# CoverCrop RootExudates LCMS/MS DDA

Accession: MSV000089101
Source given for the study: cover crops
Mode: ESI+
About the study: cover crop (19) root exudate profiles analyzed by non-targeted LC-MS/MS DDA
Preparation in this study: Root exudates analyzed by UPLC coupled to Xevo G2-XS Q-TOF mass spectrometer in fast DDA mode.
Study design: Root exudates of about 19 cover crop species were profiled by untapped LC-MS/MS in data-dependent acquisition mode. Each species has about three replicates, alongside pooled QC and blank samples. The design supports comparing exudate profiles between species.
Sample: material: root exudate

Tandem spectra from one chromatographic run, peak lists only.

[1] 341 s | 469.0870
- very strong [> 50 %]: 237.076
- strong [15–50 %]: 193.049
- medium [4–15 %]: 238.079, 215.128, 149.022
- weak [≤ 4 %]: 321.097, 277.072, 194.055

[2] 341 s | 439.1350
- very strong [> 50 %]: 207.067, 149.023
- strong [15–50 %]: 265.109, 247.096, 189.055, 149.032
- medium [4–15 %]: 322.265, 306.172, 296.251, 277.075, 248.217, 210.148, 209.165, 208.072, 157.053, 157.043, 121.033, 114.091, 100.113
- weak [≤ 4 %]: 397.319, 338.923, 204.012, 182.166, 158.050, 155.132, 133.030, 121.026, 114.101

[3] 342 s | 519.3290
- very strong [> 50 %]: 481.846, 469.698, 461.759, 439.932, 304.303, 286.203, 251.189, 217.098, 192.134
- strong [15–50 %]: 510.840, 479.772, 479.103, 461.356, 453.351, 448.250, 438.160, 433.256, 378.152, 365.206, 300.175, 277.228, 207.066, 155.126, 147.116

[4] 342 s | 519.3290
- very strong [> 50 %]: 501.253, 455.384, 455.328, 436.808, 403.083, 370.255, 321.273, 320.680, 317.024, 309.054, 279.135, 277.066, 265.117, 220.193, 183.066

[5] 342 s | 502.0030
- very strong [> 50 %]: 389.809, 341.252, 326.275, 268.220, 114.097, 114.090
- strong [15–50 %]: 496.952, 495.388, 478.258, 471.147, 444.340, 439.365, 431.212, 405.313, 390.309, 381.295, 365.733, 331.749, 324.750, 297.238, 254.213, 228.171, 228.159, 213.203, 210.149, 193.134, 155.133, 115.094

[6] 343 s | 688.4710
- very strong [> 50 %]: 656.994, 632.067, 624.427, 582.942, 552.855, 535.277, 390.256, 229.080
- strong [15–50 %]: 678.505, 649.946, 632.338, 627.248, 583.296, 454.139, 390.298, 343.276, 137.110

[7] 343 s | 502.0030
- very strong [> 50 %]: 210.152, 114.091
- strong [15–50 %]: 491.877, 464.879, 454.344, 454.035, 446.856, 446.355, 439.371, 437.842, 436.319, 435.330, 389.814, 381.297, 358.279, 341.254, 333.267, 330.265, 329.925, 324.758, 323.235, 276.728, 268.223, 268.210, 228.160, 213.207, 196.170, 114.100

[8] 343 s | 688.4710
- very strong [> 50 %]: 685.768, 653.241, 642.117
- strong [15–50 %]: 680.507, 627.991, 561.342, 488.848

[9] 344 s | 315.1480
- very strong [> 50 %]: 298.259, 297.096, 297.070, 257.140, 255.159, 213.122, 200.075, 198.136, 189.071, 162.021, 143.093, 95.089
- strong [15–50 %]: 277.169, 262.016, 256.178, 249.148, 234.088, 233.171, 222.096, 214.168, 188.143, 169.100, 169.053, 154.128, 148.043, 113.063, 103.055, 100.047

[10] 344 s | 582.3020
- very strong [> 50 %]: 582.321
- weak [≤ 4 %]: 582.425, 582.401, 582.371

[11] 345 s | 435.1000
- very strong [> 50 %]: 229.048
- strong [15–50 %]: 207.066, 149.023
- medium [4–15 %]: 230.051, 171.007
- weak [≤ 4 %]: 149.035, 114.094

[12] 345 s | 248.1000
- very strong [> 50 %]: 166.051, 149.024
- strong [15–50 %]: 123.045
- medium [4–15 %]: 166.125, 150.027, 121.034, 121.026, 105.034, 79.055
- weak [≤ 4 %]: 233.130, 148.039, 83.084, 77.037

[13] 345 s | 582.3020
- very strong [> 50 %]: 582.321
- weak [≤ 4 %]: 582.414, 582.391

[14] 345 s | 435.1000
- very strong [> 50 %]: 229.048
- strong [15–50 %]: 207.067, 149.026
- medium [4–15 %]: 230.051, 171.004

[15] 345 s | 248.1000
- very strong [> 50 %]: 149.024
- strong [15–50 %]: 166.050
- medium [4–15 %]: 150.034, 123.044, 121.031, 105.036, 105.031
- weak [≤ 4 %]: 167.056, 150.023, 121.026, 79.054, 77.036

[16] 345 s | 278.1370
- very strong [> 50 %]: 201.046
- strong [15–50 %]: 201.055
- medium [4–15 %]: 261.200, 243.189, 162.092, 161.112
- weak [≤ 4 %]: 243.205, 179.125, 177.006, 173.052, 136.109, 134.095

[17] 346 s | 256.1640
- very strong [> 50 %]: 138.091, 110.097, 83.086
- strong [15–50 %]: 139.074, 138.099, 128.111, 111.082
- medium [4–15 %]: 210.192, 210.181, 175.018, 174.127, 156.103, 139.093, 133.031, 100.114, 97.067, 95.090, 95.083, 93.071, 91.053
- weak [≤ 4 %]: 212.152, 188.138, 187.146, 178.091, 121.071, 121.060, 96.093, 86.092

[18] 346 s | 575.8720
- very strong [> 50 %]: 511.863, 476.410, 464.234, 435.839, 377.279, 352.744, 133.084, 117.097

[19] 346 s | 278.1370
- very strong [> 50 %]: 201.047
- strong [15–50 %]: 261.198, 243.185, 162.091
- medium [4–15 %]: 161.106, 136.110
- weak [≤ 4 %]: 226.164, 179.116, 173.050, 161.114, 146.098, 134.097, 128.068

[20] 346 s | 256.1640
- very strong [> 50 %]: 138.091, 111.081, 110.096, 83.086
- strong [15–50 %]: 139.100, 138.100, 128.110
- medium [4–15 %]: 238.171, 210.195, 210.184, 174.138, 172.118, 160.069, 140.083, 139.079, 139.070, 121.071, 101.119, 100.113, 98.096, 97.062, 95.084, 93.072, 93.066, 86.098, 69.071
- weak [≤ 4 %]: 67.055, 55.060

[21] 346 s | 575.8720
- very strong [> 50 %]: 511.882, 381.790
- strong [15–50 %]: 540.860, 523.048, 496.237, 421.970, 406.240, 207.074, 89.060

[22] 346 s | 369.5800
- very strong [> 50 %]: 114.093
- strong [15–50 %]: 326.286, 237.014
- medium [4–15 %]: 320.125, 296.301, 288.105, 276.727, 269.134, 260.171, 253.114, 241.199, 229.076, 227.172, 213.203, 212.000, 210.145, 209.163, 201.206, 196.178, 196.165, 181.055, 166.161, 166.119, 164.133, 148.123, 138.144, 113.109, 100.114

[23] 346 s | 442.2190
- very strong [> 50 %]: 409.318, 366.025, 229.061, 204.133, 181.018, 134.036
- strong [15–50 %]: 425.250, 425.147, 415.313, 410.335, 398.236, 388.251, 343.240, 341.259, 336.048, 301.120, 279.159, 278.144, 269.201, 251.046, 244.101, 241.067, 231.016, 187.083, 186.116, 184.066, 147.126, 122.063

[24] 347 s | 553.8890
- very strong [> 50 %]: 114.098, 114.089
- strong [15–50 %]: 544.908, 506.689, 506.347, 483.391, 482.369, 481.886, 481.373, 472.161, 454.329, 406.295, 397.943, 353.297, 341.255, 340.757, 337.212, 331.743, 325.259, 324.767, 302.740, 268.716, 268.213, 229.165, 228.160, 227.172, 210.151, 196.165

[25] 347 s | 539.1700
- very strong [> 50 %]: 341.242, 340.257, 324.752, 268.225, 268.211, 228.157, 196.170, 114.093
- strong [15–50 %]: 522.123, 517.851, 503.407, 502.893, 501.664, 492.353, 471.379, 447.669, 443.334, 439.363, 436.317, 435.343, 367.945, 359.794, 326.281, 297.223, 228.171, 226.200, 220.190, 209.163

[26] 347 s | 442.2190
- very strong [> 50 %]: 339.085, 338.147, 285.156, 274.106, 128.112, 124.087, 114.091
- strong [15–50 %]: 426.182, 425.309, 411.273, 400.212, 393.739, 378.154, 377.212, 364.136, 361.022, 359.147, 353.862, 339.100, 284.173, 268.710, 251.103, 237.075, 233.160, 196.163, 185.141, 113.113, 100.112

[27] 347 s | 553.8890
- very strong [> 50 %]: 506.694, 424.842, 397.312, 268.213, 228.162, 114.092
- strong [15–50 %]: 545.895, 482.360, 481.373, 454.339, 453.829, 446.863, 425.350, 425.327, 410.347, 409.331, 398.312, 389.332, 381.298, 341.251, 331.748, 303.231, 279.210, 227.180, 210.145, 209.178, 209.168, 142.084

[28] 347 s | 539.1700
- very strong [> 50 %]: 439.363, 341.244, 329.925, 268.215, 210.151, 114.091
- strong [15–50 %]: 501.883, 482.345, 454.866, 446.368, 437.840, 435.333, 405.309, 405.142, 389.811, 381.303, 378.289, 377.117, 367.958, 358.275, 333.269, 326.279, 323.236, 275.709, 228.159, 210.139, 209.173, 182.155

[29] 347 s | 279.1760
- very strong [> 50 %]: 201.047
- strong [15–50 %]: 162.092
- medium [4–15 %]: 261.200, 243.192, 202.051, 162.105, 161.110
- weak [≤ 4 %]: 243.180, 183.038, 136.111

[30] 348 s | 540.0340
- very strong [> 50 %]: 324.756
- strong [15–50 %]: 519.388, 509.911, 451.332, 449.292, 446.356, 439.363, 405.313, 381.303, 367.950, 358.274, 354.781, 341.244, 325.274, 292.233, 268.211, 255.205, 228.159, 228.153, 220.182, 219.759, 210.155, 196.169, 148.133, 114.100, 114.093, 114.087, 100.114
